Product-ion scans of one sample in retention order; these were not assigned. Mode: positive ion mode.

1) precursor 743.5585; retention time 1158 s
# m/z;INTENSITY [%]
185.077;13
184.073;100
125.000;19
104.107;2
87.100;4
86.097;31
71.074;2
60.082;7

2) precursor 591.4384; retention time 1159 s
# m/z;INTENSITY [%]
557.048;77
532.523;100
443.152;73
401.362;76
356.398;83
334.741;78
299.007;70
92.015;79

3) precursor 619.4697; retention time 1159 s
# m/z;INTENSITY [%]
273.695;98
258.789;100
236.153;97
211.069;95
55.055;94

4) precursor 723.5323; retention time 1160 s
# m/z;INTENSITY [%]
551.331;4
496.265;5
495.265;14
439.204;10
383.140;10
327.078;6
283.263;3
255.232;3
228.049;4
227.200;5
89.060;4
61.054;3
60.082;6
60.056;100
59.061;3
57.071;7

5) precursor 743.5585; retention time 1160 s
# m/z;INTENSITY [%]
185.077;13
184.073;100
125.000;18
104.107;2
87.100;3
86.097;28
71.074;2
60.082;7

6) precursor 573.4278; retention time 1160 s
# m/z;INTENSITY [%]
515.944;45
455.165;42
161.952;40
155.143;40
118.932;39
95.086;98
85.102;82
81.070;83
71.086;100
57.071;96

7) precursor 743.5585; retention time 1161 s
# m/z;INTENSITY [%]
185.077;14
184.073;100
125.000;19
87.100;4
86.097;30
71.074;2
60.082;7

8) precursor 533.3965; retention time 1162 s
# m/z;INTENSITY [%]
441.736;100
423.705;80
245.247;92
154.840;98
52.990;65

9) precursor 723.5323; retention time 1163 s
# m/z;INTENSITY [%]
495.263;15
440.206;3
439.203;10
383.141;8
327.079;7
283.262;3
255.231;5
232.053;2
228.048;4
227.200;9
203.247;2
115.892;2
89.060;4
71.086;4
61.053;3
60.082;7
60.056;100
57.071;8

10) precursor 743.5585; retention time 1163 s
# m/z;INTENSITY [%]
185.077;14
184.073;100
125.000;18
87.100;4
86.097;28
71.074;2
60.082;6

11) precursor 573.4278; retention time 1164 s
# m/z;INTENSITY [%]
558.355;65
544.946;64
330.974;59
254.089;59
248.154;55
230.988;63
198.860;62
111.065;59
95.086;83
85.102;74
71.086;100
57.071;93

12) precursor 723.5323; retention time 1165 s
# m/z;INTENSITY [%]
631.318;3
551.325;4
496.271;5
495.265;11
439.202;5
429.982;3
383.141;8
383.093;3
327.079;5
255.231;6
228.055;4
227.200;11
197.825;4
133.086;4
89.060;6
60.082;10
60.056;100
57.071;11

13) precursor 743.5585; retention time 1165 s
# m/z;INTENSITY [%]
185.077;13
184.073;100
125.000;17
87.100;4
86.097;28
71.074;2
60.082;6

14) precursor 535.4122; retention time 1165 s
# m/z;INTENSITY [%]
427.875;43
257.052;46
167.068;100
150.134;38
95.087;45

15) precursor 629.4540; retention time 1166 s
# m/z;INTENSITY [%]
500.502;100
467.830;95
243.083;95
203.983;100
182.065;83
178.045;81
170.951;79

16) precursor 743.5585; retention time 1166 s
# m/z;INTENSITY [%]
185.077;13
184.073;100
125.000;17
87.100;3
86.097;28
71.074;2
60.082;7

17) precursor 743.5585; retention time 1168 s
# m/z;INTENSITY [%]
185.077;13
184.073;100
125.000;17
87.100;3
86.097;27
60.082;6

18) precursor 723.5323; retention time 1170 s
# m/z;INTENSITY [%]
439.204;8
361.784;7
360.378;6
327.075;7
255.231;20
228.060;10
227.199;29
133.087;7
95.086;11
89.060;17
77.911;5
77.906;6
60.056;100
57.071;14

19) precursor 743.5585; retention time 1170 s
# m/z;INTENSITY [%]
185.077;14
184.073;100
125.000;16
87.100;3
86.097;27
71.074;2
60.082;6

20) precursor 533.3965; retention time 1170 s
# m/z;INTENSITY [%]
491.358;83
318.702;88
294.776;84
60.981;74
57.071;100
56.047;68

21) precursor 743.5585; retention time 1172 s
# m/z;INTENSITY [%]
185.077;13
184.073;100
125.000;17
87.100;4
86.097;27
60.082;7

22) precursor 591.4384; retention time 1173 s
# m/z;INTENSITY [%]
540.876;33
351.954;31
249.999;33
109.102;49
97.101;84
95.086;100
89.061;36
85.101;40
84.898;30
83.086;43
81.071;57
71.086;48
69.071;76
67.055;73
57.071;91
55.055;72

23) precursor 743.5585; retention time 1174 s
# m/z;INTENSITY [%]
185.077;13
184.073;100
125.000;17
87.100;3
86.097;28
60.082;5

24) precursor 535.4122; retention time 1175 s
# m/z;INTENSITY [%]
162.097;32
98.120;35
96.960;37
96.953;37
55.019;100

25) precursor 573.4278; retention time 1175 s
# m/z;INTENSITY [%]
450.699;60
208.008;57
161.049;46
95.086;100
90.978;67
81.071;68
67.055;74
63.913;54

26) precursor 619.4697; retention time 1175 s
# m/z;INTENSITY [%]
437.295;7
252.877;7
156.095;7
120.703;6
107.629;6
104.826;7
97.705;29
71.377;22
71.373;100
62.881;8
57.784;7
50.315;6

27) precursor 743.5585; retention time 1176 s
# m/z;INTENSITY [%]
228.066;3
185.077;12
184.073;100
125.000;14
87.101;3
86.097;25
60.082;6

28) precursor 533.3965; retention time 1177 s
# m/z;INTENSITY [%]
263.164;20
248.141;2
161.026;2
144.020;17
143.016;73
133.032;2
116.025;6
115.021;32
90.010;6
89.006;51
85.102;3
73.029;12
71.086;5
57.071;12
56.022;11
55.019;100
50.015;2

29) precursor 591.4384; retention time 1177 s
# m/z;INTENSITY [%]
318.270;44
97.101;59
95.086;100
83.086;69
81.070;75
71.086;65
69.071;88
67.055;48
62.958;53
57.071;100

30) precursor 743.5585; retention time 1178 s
# m/z;INTENSITY [%]
707.368;2
227.877;4
185.077;9
184.073;100
159.881;2
125.000;15
87.100;3
86.097;28
71.074;2
60.082;6

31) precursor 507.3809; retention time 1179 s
# m/z;INTENSITY [%]
361.165;82
344.172;96
321.358;92
297.274;94
232.045;100
155.887;84
76.881;91

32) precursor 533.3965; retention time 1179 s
# m/z;INTENSITY [%]
281.174;6
263.164;40
248.141;5
179.106;2
161.027;4
144.020;16
143.016;69
116.025;5
115.021;30
105.001;3
90.010;6
89.006;52
73.029;9
71.086;4
57.071;16
56.022;11
55.019;100

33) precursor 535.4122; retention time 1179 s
# m/z;INTENSITY [%]
457.889;18
326.789;20
146.015;27
145.012;56
91.002;37
88.065;17
57.071;32
56.022;20
55.019;100

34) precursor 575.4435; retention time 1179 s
# m/z;INTENSITY [%]
570.734;47
563.437;46
537.370;49
424.288;49
71.087;48
60.057;100

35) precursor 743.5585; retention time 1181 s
# m/z;INTENSITY [%]
289.173;3
227.910;5
185.077;13
184.073;100
125.000;17
122.064;3
87.100;5
86.097;27
71.074;3
60.082;4

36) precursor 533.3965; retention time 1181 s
# m/z;INTENSITY [%]
281.175;5
263.164;30
248.140;3
161.026;3
144.020;18
143.016;66
116.025;5
115.021;29
105.001;4
90.010;4
89.006;47
74.033;2
73.029;11
71.086;6
57.071;11
56.022;11
55.019;100

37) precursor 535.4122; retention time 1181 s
# m/z;INTENSITY [%]
326.856;39
255.276;46
253.114;47
244.065;41
233.870;42
232.052;41
145.012;100
100.965;42
57.071;65
55.019;89

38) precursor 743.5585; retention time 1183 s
# m/z;INTENSITY [%]
661.030;3
456.440;4
228.121;4
185.077;9
184.073;100
125.000;15
104.107;4
87.100;4
86.097;26
60.082;7

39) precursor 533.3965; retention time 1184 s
# m/z;INTENSITY [%]
382.892;4
281.175;10
263.164;75
248.140;7
235.169;5
179.106;6
161.026;4
144.019;17
143.016;83
115.021;31
90.010;7
89.006;54
85.102;4
73.029;13
71.086;4
57.071;22
56.022;16
55.019;100

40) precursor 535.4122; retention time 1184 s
# m/z;INTENSITY [%]
448.720;35
424.283;39
351.214;34
348.170;34
298.918;40
235.052;40
167.827;38
105.070;43
55.019;100

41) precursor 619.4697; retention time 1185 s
# m/z;INTENSITY [%]
506.436;7
261.394;7
203.346;7
132.825;6
112.677;6
101.377;6
97.709;15
97.703;9
71.378;100
71.373;21
69.347;6
67.415;6
64.729;6

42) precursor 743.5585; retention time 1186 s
# m/z;INTENSITY [%]
228.125;11
185.076;12
184.073;100
128.030;5
125.000;19
86.097;29
60.082;7

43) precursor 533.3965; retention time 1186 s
# m/z;INTENSITY [%]
526.135;6
292.889;5
281.176;8
272.904;6
263.164;50
144.019;13
143.016;78
115.021;24
89.006;48
73.029;11
57.071;12
55.019;100

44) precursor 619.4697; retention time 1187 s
# m/z;INTENSITY [%]
529.074;6
445.286;6
442.242;7
230.578;6
151.754;5
134.755;6
123.813;6
97.710;13
97.703;11
71.376;100
70.360;6

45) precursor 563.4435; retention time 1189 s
# m/z;INTENSITY [%]
518.465;92
509.418;46
408.934;45
209.117;100
194.120;46
104.960;38
95.086;57
82.934;39
69.071;66
60.075;49
57.071;90

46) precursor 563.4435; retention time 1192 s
# m/z;INTENSITY [%]
518.466;52
470.018;34
456.673;36
209.117;57
89.060;35
69.071;51
57.071;100

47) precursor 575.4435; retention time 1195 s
# m/z;INTENSITY [%]
536.030;89
356.235;100
243.945;88
197.885;92
174.088;77

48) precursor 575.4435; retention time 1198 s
# m/z;INTENSITY [%]
431.899;100
372.236;96
293.842;83
226.273;83
208.879;89
88.074;81

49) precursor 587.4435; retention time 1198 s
# m/z;INTENSITY [%]
332.940;88
141.987;100
95.086;76
81.070;86
56.982;75

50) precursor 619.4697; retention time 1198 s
# m/z;INTENSITY [%]
360.676;7
239.620;7
238.246;7
150.445;6
132.728;7
97.705;24
76.484;6
75.731;6
71.380;100
71.375;23
57.416;6
55.393;5

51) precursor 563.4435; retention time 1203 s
# m/z;INTENSITY [%]
518.465;49
425.381;43
241.259;50
209.116;96
161.152;37
111.118;39
69.071;63
57.071;100

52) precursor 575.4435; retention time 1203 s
# m/z;INTENSITY [%]
432.528;100
430.930;95
374.826;87
374.444;88
356.018;84
337.269;84
332.357;90
75.944;76

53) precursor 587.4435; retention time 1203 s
# m/z;INTENSITY [%]
438.045;100
224.235;81
185.058;83
126.122;74

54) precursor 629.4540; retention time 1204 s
# m/z;INTENSITY [%]
464.853;53
373.283;100
313.672;50
182.096;42
136.966;41
136.825;43
97.879;41
79.936;39
74.997;44

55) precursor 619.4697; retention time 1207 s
# m/z;INTENSITY [%]
606.721;6
350.479;6
322.424;6
192.681;6
97.709;17
97.702;11
90.770;6
90.705;6
71.380;100
59.638;6
59.207;5
55.328;6

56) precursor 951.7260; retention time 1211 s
# m/z;INTENSITY [%]
707.093;28
657.437;21
625.956;21
341.377;19
331.334;20
296.827;20
270.178;23
146.981;100
86.097;75

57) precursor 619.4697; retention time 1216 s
# m/z;INTENSITY [%]
421.592;7
356.035;7
330.912;6
208.326;7
105.749;6
97.704;18
71.381;100
71.377;17
70.503;5
53.973;6
50.417;5

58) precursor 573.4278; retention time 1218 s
# m/z;INTENSITY [%]
287.338;67
267.998;55
229.216;57
205.083;100
121.067;62
91.055;58

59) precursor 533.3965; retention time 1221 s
# m/z;INTENSITY [%]
433.153;39
263.164;100
203.047;37
183.146;32
143.016;43
89.006;74
55.019;69

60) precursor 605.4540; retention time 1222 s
# m/z;INTENSITY [%]
590.836;66
273.306;63
160.799;65
155.801;63
95.086;100
69.071;63

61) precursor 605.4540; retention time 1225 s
# m/z;INTENSITY [%]
203.124;53
202.076;52
115.951;55
109.102;78
103.927;50
95.086;100
83.086;70
69.071;86
57.071;69

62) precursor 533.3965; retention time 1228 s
# m/z;INTENSITY [%]
263.164;100
151.110;47
143.016;58
107.050;49
57.071;49
55.019;94
52.924;37

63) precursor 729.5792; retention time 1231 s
# m/z;INTENSITY [%]
601.397;100
195.225;86
120.137;90
116.922;92
62.984;97
60.004;98

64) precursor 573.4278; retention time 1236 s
# m/z;INTENSITY [%]
551.652;84
509.159;85
292.334;75
156.036;77
81.071;81
71.086;100
63.935;70

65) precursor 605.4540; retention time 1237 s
# m/z;INTENSITY [%]
548.274;96
468.367;100
462.164;86
145.881;92
142.082;98
116.947;90
109.101;100
69.071;98
57.071;93
51.938;87

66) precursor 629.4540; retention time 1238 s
# m/z;INTENSITY [%]
532.027;80
500.426;76
450.681;75
417.876;76
384.811;72
314.292;70
235.730;75
101.126;70
100.964;69
89.060;100

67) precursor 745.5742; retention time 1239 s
# m/z;INTENSITY [%]
185.077;10
184.073;100
125.000;14
87.100;3
86.097;25
71.074;3
60.082;5

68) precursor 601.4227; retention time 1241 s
# m/z;INTENSITY [%]
583.799;58
463.478;53
246.004;56
219.765;56
161.022;52
95.086;53
89.060;100
81.070;71
71.086;70
57.071;69
55.954;51

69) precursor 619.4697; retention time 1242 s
# m/z;INTENSITY [%]
275.776;75
202.037;100
153.927;70
121.026;68

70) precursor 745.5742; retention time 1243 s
# m/z;INTENSITY [%]
185.077;10
184.073;100
125.000;15
87.100;2
86.097;26
60.082;5

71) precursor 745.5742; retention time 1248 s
# m/z;INTENSITY [%]
506.110;2
377.226;3
376.219;2
227.928;5
185.077;13
184.073;100
125.000;19
123.982;2
115.920;2
104.108;3
97.101;2
87.100;3
86.097;32
81.071;3
71.074;3
69.071;4
60.082;5
57.900;2

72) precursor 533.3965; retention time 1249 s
# m/z;INTENSITY [%]
263.163;15
137.238;5
97.708;21
97.702;10
89.060;9
76.380;8
71.457;100
55.019;8

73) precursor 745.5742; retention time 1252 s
# m/z;INTENSITY [%]
701.214;4
590.176;4
377.228;10
375.213;4
227.949;7
185.077;12
184.073;100
182.978;4
133.834;4
125.000;14
86.097;27
60.082;5

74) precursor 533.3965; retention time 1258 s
# m/z;INTENSITY [%]
400.108;35
395.229;41
263.164;100
107.050;34
89.061;33
57.071;65

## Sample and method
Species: Homo sapiens
Mass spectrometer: Q Exactive Plus
Material: blood plasma
Extract: MTBE/methanol
Study: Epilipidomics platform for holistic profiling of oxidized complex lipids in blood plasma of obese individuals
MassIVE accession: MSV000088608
